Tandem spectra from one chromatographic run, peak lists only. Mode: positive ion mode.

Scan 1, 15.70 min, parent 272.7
225.2 : 100; 255.2 : 74; 253.3 : 56; 253.9 : 46; 233.1 : 46; 235.2 : 44; 244.3 : 43; 228.1 : 42; 184.2 : 36; 202.2 : 34; 217.3 : 32; 256.1 : 29; 246.1 : 29; 250.3 : 28; 213.5 : 26; 216.1 : 25; 238.2 : 25; 255.4 : 23; 252.0 : 22; 239.5 : 21; 229.3 : 21; 258.6 : 21

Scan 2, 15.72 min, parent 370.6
334.1 : 100; 352.1 : 40; 336.1 : 25; 288.1 : 15; 335.1 : 12; 290.1 : 11; 298.1 : 9; 334.3 : 9; 352.3 : 8; 316.1 : 8; 353.2 : 7; 280.2 : 7; 355.1 : 6; 306.1 : 5; 354.2 : 5; 324.1 : 5; 272.2 : 5; 351.2 : 4; 308.1 : 4

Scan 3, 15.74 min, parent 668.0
429.1 : 100; 651.3 : 70; 650.4 : 67; 635.3 : 67; 657.8 : 56; 658.8 : 56; 623.0 : 55; 658.4 : 50; 648.3 : 47; 656.5 : 42; 641.8 : 40; 431.0 : 40; 627.3 : 40; 503.1 : 36; 630.1 : 35; 632.0 : 35; 553.3 : 34; 643.6 : 31; 649.4 : 30; 435.1 : 28; 653.8 : 28; 624.2 : 27

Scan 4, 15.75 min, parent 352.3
329.4 : 100; 330.4 : 24; 335.2 : 13; 334.1 : 11; 329.7 : 7; 307.2 : 5; 336.1 : 5; 317.1 : 4; 330.9 : 4; 341.7 : 4; 344.2 : 4; 332.4 : 3; 328.1 : 3; 333.5 : 3; 333.3 : 3; 305.3 : 3; 336.3 : 3

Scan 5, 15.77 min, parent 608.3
589.4 : 100; 590.2 : 71; 588.3 : 63; 572.5 : 50; 591.4 : 43; 448.3 : 42; 495.2 : 36; 506.3 : 34; 599.2 : 34; 573.2 : 34; 592.3 : 33; 597.8 : 32; 533.1 : 32; 560.3 : 29; 574.3 : 29; 587.3 : 28; 565.3 : 27; 534.2 : 26; 564.3 : 25; 567.7 : 25; 333.3 : 24; 431.3 : 23

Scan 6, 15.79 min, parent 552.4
533.1 : 100; 534.1 : 58; 516.0 : 49; 544.2 : 43; 517.2 : 36; 515.2 : 33; 508.2 : 31; 448.1 : 30; 533.5 : 26; 491.3 : 24; 534.9 : 24; 517.9 : 23; 520.1 : 23; 364.4 : 21; 434.1 : 21; 534.4 : 20; 535.3 : 19; 536.3 : 19; 456.2 : 19; 493.1 : 18; 387.3 : 18; 372.4 : 17

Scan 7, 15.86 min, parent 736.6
716.5 : 100; 627.4 : 81; 702.6 : 77; 676.4 : 74; 717.3 : 73; 677.8 : 54; 725.4 : 54; 681.3 : 47; 699.1 : 44; 695.6 : 42; 668.4 : 40; 635.3 : 39; 721.7 : 38; 720.4 : 37; 717.6 : 36; 718.3 : 34; 700.2 : 33; 585.0 : 33; 704.4 : 31; 723.0 : 31; 657.4 : 31; 698.7 : 31

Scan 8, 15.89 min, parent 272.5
256.1 : 100; 254.3 : 72; 262.7 : 67; 246.3 : 67; 255.2 : 60; 253.3 : 48; 202.3 : 44; 184.3 : 40; 225.2 : 39; 243.2 : 27; 263.3 : 26; 261.2 : 21; 213.1 : 20; 250.0 : 20; 170.5 : 20; 215.3 : 19; 230.4 : 18; 155.8 : 17; 212.5 : 17; 227.3 : 17; 229.3 : 16; 256.4 : 16

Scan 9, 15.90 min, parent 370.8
334.1 : 100; 352.1 : 44; 336.1 : 25; 335.1 : 24; 288.1 : 15; 290.1 : 12; 354.1 : 10; 316.1 : 10; 353.1 : 9; 334.3 : 9; 306.1 : 6; 352.3 : 6; 308.2 : 6; 318.1 : 4; 324.2 : 4; 298.1 : 4; 325.2 : 4; 280.1 : 3; 336.3 : 3; 355.1 : 3

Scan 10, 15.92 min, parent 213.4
195.1 : 100; 206.3 : 51; 194.3 : 40; 184.3 : 32; 159.2 : 30; 119.6 : 30; 143.0 : 29; 173.1 : 25; 166.3 : 24; 169.2 : 23; 198.1 : 22; 192.1 : 21; 191.0 : 20; 167.2 : 18; 196.3 : 17; 195.5 : 16; 185.1 : 15; 172.1 : 14; 157.0 : 13; 143.4 : 11; 171.6 : 11; 158.1 : 8

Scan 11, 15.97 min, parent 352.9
329.4 : 100; 330.4 : 24; 329.6 : 10; 336.1 : 10; 331.3 : 9; 334.2 : 8; 307.2 : 7; 333.2 : 6; 335.1 : 6; 305.2 : 4; 308.2 : 4; 332.3 : 4; 342.0 : 3

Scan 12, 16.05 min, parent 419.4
409.7 : 100; 403.2 : 85; 374.1 : 72; 256.3 : 70; 400.2 : 65; 401.1 : 63; 373.2 : 57; 397.5 : 53; 402.1 : 43; 411.2 : 43; 405.9 : 39; 275.1 : 35; 385.6 : 34; 358.2 : 33; 388.1 : 33; 411.9 : 30; 329.2 : 29; 379.2 : 28; 402.4 : 28; 377.2 : 27; 387.1 : 27; 408.7 : 26

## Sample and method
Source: Actinobacteria
MS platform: amaZon ETD
Preparation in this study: 1 L cultures in IPS-2 medium extracted with EtOAc or BuOH; 100 ug analysed by LC-MS/MS on amaZon ETD ion trap.
This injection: strain: CNT335; medium: IPS-2; method: amaZon ETD ion trap; extract: butanol
Study: actinomycete CNQ796, CNQ027, CNP993, CNP994, CNT335, CNX449, CNX657 extracts
